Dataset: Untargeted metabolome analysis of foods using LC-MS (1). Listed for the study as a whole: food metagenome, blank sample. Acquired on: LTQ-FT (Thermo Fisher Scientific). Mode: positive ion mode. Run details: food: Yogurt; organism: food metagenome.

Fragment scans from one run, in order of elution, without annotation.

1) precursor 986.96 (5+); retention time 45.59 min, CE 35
m_z <- c(951.309, 956.016, 1123.487, 1898.985, 1901.445, 1909.527, 1914.192, 1928.146, 1944.173, 1951.213, 1960.071, 1963.921, 1969.329, 1970.894, 1972.196, 1980.613, 1985.983, 1986.746, 1989.057, 1993.870, 1998.733, 1999.583)
abundance <- c(25, 34, 24, 30, 21, 25, 30, 41, 32, 28, 32, 89, 29, 26, 23, 21, 41, 28, 21, 26, 100, 25)

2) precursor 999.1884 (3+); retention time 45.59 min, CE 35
m_z <- c(742.409, 840.479, 877.642, 882.956, 888.934, 920.723, 926.665, 939.640, 949.687, 955.609, 981.382, 987.404, 1078.772, 1332.828, 1389.334, 1512.962, 1947.287, 1949.832, 1968.040, 1977.765, 1981.085, 1992.626)
abundance <- c(17, 33, 6, 23, 17, 5, 38, 8, 13, 27, 5, 7, 100, 19, 6, 7, 7, 6, 10, 18, 7, 16)

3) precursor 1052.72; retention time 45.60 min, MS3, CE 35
m_z <- c(342.385, 410.315, 643.505, 644.718, 652.243, 666.519, 694.560, 729.499, 782.493, 799.710, 826.328, 893.790, 904.589, 921.592, 938.934, 939.593, 940.652, 990.207, 1017.768, 1018.737, 1034.750, 1035.758)
abundance <- c(8, 9, 8, 7, 6, 31, 26, 5, 24, 16, 5, 21, 28, 29, 15, 100, 12, 5, 14, 7, 66, 64)

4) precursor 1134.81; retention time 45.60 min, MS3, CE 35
m_z <- c(380.792, 432.991, 667.712, 693.973, 790.788, 805.572, 876.507, 882.701, 898.535, 899.754, 904.634, 978.831, 989.779, 1017.439, 1018.232, 1035.814, 1089.053, 1091.028, 1091.721, 1100.212, 1116.773, 1117.665)
abundance <- c(13, 29, 10, 28, 11, 15, 61, 15, 48, 100, 38, 11, 22, 76, 31, 78, 18, 15, 20, 10, 34, 53)

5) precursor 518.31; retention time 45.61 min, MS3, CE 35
m_z <- c(211.026, 405.411, 432.828, 447.780, 461.784, 468.612, 504.371, 504.996, 509.721)
abundance <- c(3, 3, 3, 13, 69, 5, 100, 22, 3)

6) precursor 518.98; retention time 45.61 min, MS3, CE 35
m_z <- c(433.266, 447.788, 461.791, 462.466, 468.705, 469.573, 504.529, 505.459, 509.522)
abundance <- c(7, 4, 45, 16, 4, 4, 100, 5, 6)

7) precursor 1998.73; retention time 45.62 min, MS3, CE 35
m_z <- c(1796.195, 1869.485, 1911.523, 1914.074, 1923.141, 1929.290, 1932.557, 1940.319, 1945.814, 1952.427, 1955.315, 1961.654, 1966.970, 1970.331, 1975.305, 1979.196, 1980.507, 1983.102, 1986.619, 1989.507, 1991.850, 1996.769)
abundance <- c(15, 22, 7, 12, 6, 13, 13, 6, 16, 9, 8, 51, 6, 32, 100, 43, 12, 7, 20, 8, 21, 6)

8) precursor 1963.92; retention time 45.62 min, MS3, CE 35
m_z <- c(1836.145, 1875.956, 1878.031, 1884.946, 1891.797, 1897.182, 1897.909, 1902.958, 1914.857, 1917.062, 1920.116, 1926.155, 1928.112, 1931.492, 1936.854, 1939.427, 1948.292, 1951.006, 1956.569, 1958.977, 1960.445, 1962.219)
abundance <- c(12, 3, 3, 8, 46, 8, 5, 53, 15, 7, 100, 5, 6, 6, 13, 13, 34, 5, 72, 4, 3, 12)

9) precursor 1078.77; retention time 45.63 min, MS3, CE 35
m_z <- c(783.318, 900.488, 909.660, 918.387, 931.007, 954.569, 958.392, 965.528, 973.688, 996.221, 1004.933, 1005.820, 1013.731, 1023.102, 1030.125, 1047.084, 1047.909, 1055.802, 1056.708, 1060.962, 1064.556, 1065.306)
abundance <- c(8, 13, 14, 17, 20, 9, 13, 12, 100, 11, 15, 14, 32, 12, 14, 14, 16, 18, 16, 42, 79, 15)

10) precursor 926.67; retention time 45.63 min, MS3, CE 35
m_z <- c(429.784, 476.480, 545.372, 647.942, 667.580, 768.200, 806.546, 816.915, 827.870, 834.024, 834.876, 844.381, 850.182, 856.643, 871.866, 877.757, 882.884, 883.694, 888.736, 889.516, 893.705, 911.754)
abundance <- c(11, 7, 8, 15, 6, 6, 8, 8, 18, 32, 6, 6, 10, 86, 11, 100, 43, 13, 27, 9, 8, 7)

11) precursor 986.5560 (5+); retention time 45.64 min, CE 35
m_z <- c(868.222, 940.752, 941.642, 945.544, 959.842, 963.404, 1008.927, 1017.177, 1047.856, 1071.598, 1114.055, 1123.170, 1151.813, 1157.310, 1175.771, 1222.475, 1260.289, 1279.366, 1890.758, 1969.182, 1973.880, 1989.100)
abundance <- c(23, 45, 14, 100, 46, 63, 43, 39, 66, 18, 22, 77, 19, 56, 76, 20, 34, 22, 13, 26, 25, 31)

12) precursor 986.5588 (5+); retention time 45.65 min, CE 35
m_z <- c(941.752, 945.385, 959.668, 963.218, 1047.810, 1123.147, 1157.241, 1175.771, 1260.433, 1774.697, 1862.767, 1907.298, 1914.951, 1915.668, 1964.338, 1965.716, 1971.678, 1986.198, 1987.360, 1993.041, 1994.276, 1998.801)
abundance <- c(12, 34, 28, 31, 18, 19, 23, 16, 16, 17, 33, 61, 13, 32, 39, 14, 14, 14, 13, 33, 100, 30)

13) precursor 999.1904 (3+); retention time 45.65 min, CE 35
m_z <- c(742.565, 840.524, 877.458, 882.946, 889.022, 926.677, 939.770, 949.587, 955.695, 987.434, 1078.742, 1239.878, 1283.196, 1333.011, 1389.561, 1512.692, 1868.198, 1919.445, 1950.429, 1957.201, 1962.450, 1973.946)
abundance <- c(26, 29, 10, 22, 7, 44, 10, 10, 43, 13, 100, 7, 6, 18, 7, 8, 41, 7, 14, 7, 18, 12)

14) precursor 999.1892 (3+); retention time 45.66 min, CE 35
m_z <- c(742.587, 840.506, 841.620, 877.307, 883.157, 889.011, 920.899, 926.843, 940.474, 950.148, 955.876, 987.507, 1078.878, 1079.742, 1332.877, 1333.647, 1378.065, 1389.489, 1512.745, 1961.100, 1965.645, 1979.126)
abundance <- c(19, 29, 8, 7, 25, 12, 10, 45, 6, 8, 37, 11, 100, 14, 12, 11, 5, 8, 6, 10, 10, 12)

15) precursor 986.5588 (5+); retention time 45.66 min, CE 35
m_z <- c(868.293, 898.702, 940.718, 945.600, 959.884, 963.471, 1008.823, 1017.276, 1047.919, 1071.515, 1123.224, 1151.752, 1157.300, 1175.804, 1222.726, 1260.468, 1279.318, 1965.798, 1976.021, 1989.344, 1998.355, 1999.378)
abundance <- c(47, 23, 71, 79, 78, 96, 32, 25, 91, 29, 97, 25, 77, 78, 41, 40, 38, 42, 43, 33, 33, 100)

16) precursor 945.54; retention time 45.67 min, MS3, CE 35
m_z <- c(323.164, 557.525, 630.453, 684.421, 721.706, 780.967, 787.604, 839.559, 840.826, 880.766, 883.506, 904.581, 909.105)
abundance <- c(7, 5, 31, 27, 25, 36, 33, 14, 100, 80, 34, 7, 23)

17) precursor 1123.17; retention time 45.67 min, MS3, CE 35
m_z <- c(376.365, 392.124, 557.407, 615.587, 711.600, 758.257, 777.520, 824.865, 840.614, 967.837, 990.042, 1016.800, 1021.899, 1038.919, 1046.469, 1048.137, 1063.077, 1071.686, 1093.040, 1094.023, 1095.207, 1101.874)
abundance <- c(28, 28, 52, 24, 43, 11, 35, 15, 36, 100, 82, 23, 17, 31, 44, 28, 76, 66, 21, 14, 59, 55)

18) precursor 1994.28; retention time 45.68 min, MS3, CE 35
m_z <- c(1805.085, 1808.159, 1818.232, 1821.037, 1852.394, 1917.135, 1922.573, 1924.107, 1928.909, 1942.051, 1949.481, 1953.349, 1959.416, 1962.897, 1968.393, 1972.735, 1976.702, 1978.095, 1979.542, 1980.448, 1984.374, 1991.353)
abundance <- c(13, 29, 13, 12, 13, 11, 10, 24, 20, 12, 19, 11, 31, 42, 17, 22, 15, 25, 15, 100, 26, 13)

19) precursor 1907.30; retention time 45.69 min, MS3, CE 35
m_z <- c(1440.169, 1514.189, 1580.629, 1660.282, 1721.472, 1776.630, 1777.961, 1793.693, 1795.050, 1818.197, 1833.834, 1850.114, 1852.558, 1856.386, 1860.249, 1871.223, 1874.842, 1877.549, 1880.089, 1881.862, 1882.670, 1889.786)
abundance <- c(17, 20, 24, 38, 79, 59, 18, 47, 21, 88, 22, 17, 30, 98, 39, 26, 24, 100, 20, 18, 40, 23)

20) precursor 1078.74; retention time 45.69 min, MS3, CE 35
m_z <- c(900.806, 909.697, 914.659, 918.054, 930.816, 964.797, 965.567, 973.814, 976.531, 995.947, 1005.083, 1014.656, 1022.975, 1030.214, 1054.407, 1055.388, 1056.208, 1060.534, 1061.620, 1064.561, 1065.175, 1070.564)
abundance <- c(15, 9, 11, 26, 12, 22, 12, 100, 12, 13, 13, 45, 17, 11, 11, 16, 15, 10, 21, 57, 15, 9)

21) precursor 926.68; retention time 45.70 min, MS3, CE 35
m_z <- c(358.241, 392.112, 473.970, 525.566, 582.471, 631.022, 683.354, 702.896, 813.697, 827.967, 834.033, 846.585, 850.887, 856.505, 859.931, 868.177, 871.722, 877.675, 893.539, 905.842, 911.327, 917.427)
abundance <- c(9, 5, 7, 4, 12, 7, 7, 28, 16, 5, 61, 23, 8, 69, 6, 36, 41, 100, 13, 9, 8, 11)

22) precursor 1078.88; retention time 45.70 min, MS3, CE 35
m_z <- c(878.301, 885.150, 897.656, 909.939, 918.433, 921.693, 925.151, 931.393, 952.645, 964.743, 965.962, 973.854, 1014.469, 1021.620, 1022.531, 1023.302, 1047.727, 1055.772, 1056.512, 1061.262, 1064.631, 1065.266)
abundance <- c(14, 12, 11, 18, 15, 12, 20, 14, 16, 14, 11, 100, 22, 11, 17, 19, 31, 42, 14, 16, 32, 13)

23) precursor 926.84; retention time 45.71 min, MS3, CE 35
m_z <- c(674.538, 683.647, 687.951, 736.608, 777.040, 786.571, 800.910, 806.952, 814.064, 819.998, 828.111, 834.050, 851.017, 856.645, 857.299, 868.073, 872.107, 877.896, 879.826, 887.797, 889.190, 911.452)
abundance <- c(9, 8, 10, 9, 8, 15, 19, 7, 12, 9, 25, 22, 8, 100, 14, 10, 11, 41, 8, 11, 24, 11)

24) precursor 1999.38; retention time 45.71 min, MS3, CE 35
m_z <- c(1909.952, 1933.807, 1935.955, 1948.204, 1950.640, 1951.899, 1957.185, 1958.225, 1959.873, 1962.574, 1966.867, 1968.531, 1970.981, 1972.046, 1973.882, 1975.166, 1979.229, 1981.596, 1983.301, 1984.327, 1986.758, 1990.934)
abundance <- c(12, 10, 30, 57, 16, 16, 21, 9, 20, 41, 10, 20, 24, 12, 23, 15, 31, 100, 14, 31, 22, 16)

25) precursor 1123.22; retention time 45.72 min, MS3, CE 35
m_z <- c(417.258, 525.371, 654.452, 682.922, 712.736, 784.740, 819.626, 824.963, 879.160, 905.503, 914.526, 984.190, 989.752, 1017.334, 1017.969, 1020.839, 1062.578, 1063.580, 1066.951, 1071.830, 1082.072, 1097.306)
abundance <- c(29, 30, 81, 31, 24, 24, 23, 22, 100, 22, 22, 98, 97, 69, 16, 44, 54, 19, 49, 27, 71, 58)

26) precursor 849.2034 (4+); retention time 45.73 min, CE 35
m_z <- c(341.240, 969.735, 1018.781, 1051.160, 1930.997)
abundance <- c(4, 8, 100, 4, 5)

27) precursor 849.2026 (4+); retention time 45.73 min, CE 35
m_z <- c(341.313, 969.763, 1018.729, 1051.141, 1728.238, 1954.422, 1974.012, 1977.584, 1980.927, 1984.425, 1989.865)
abundance <- c(6, 9, 100, 5, 4, 3, 7, 3, 4, 8, 25)

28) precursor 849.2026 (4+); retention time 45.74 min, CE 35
m_z <- c(341.214, 970.183, 1018.879, 1051.313)
abundance <- c(4, 4, 100, 5)

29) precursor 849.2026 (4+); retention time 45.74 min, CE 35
m_z <- c(1157.727, 1754.122, 1775.975, 1857.956, 1907.499, 1910.184, 1919.204, 1931.411, 1935.735, 1938.705, 1946.257, 1948.759, 1960.824, 1961.469, 1971.193, 1984.023, 1986.397, 1987.398, 1989.542, 1991.467, 1994.588, 1996.026)
abundance <- c(5, 15, 5, 13, 7, 10, 6, 10, 17, 23, 19, 7, 5, 7, 9, 48, 100, 5, 30, 98, 5, 7)

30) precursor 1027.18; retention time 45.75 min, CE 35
m_z <- c(449.458, 455.884, 473.337, 524.903, 563.687, 803.078, 849.045, 916.491, 925.459, 1009.935)
abundance <- c(56, 19, 42, 18, 5, 20, 38, 16, 37, 100)
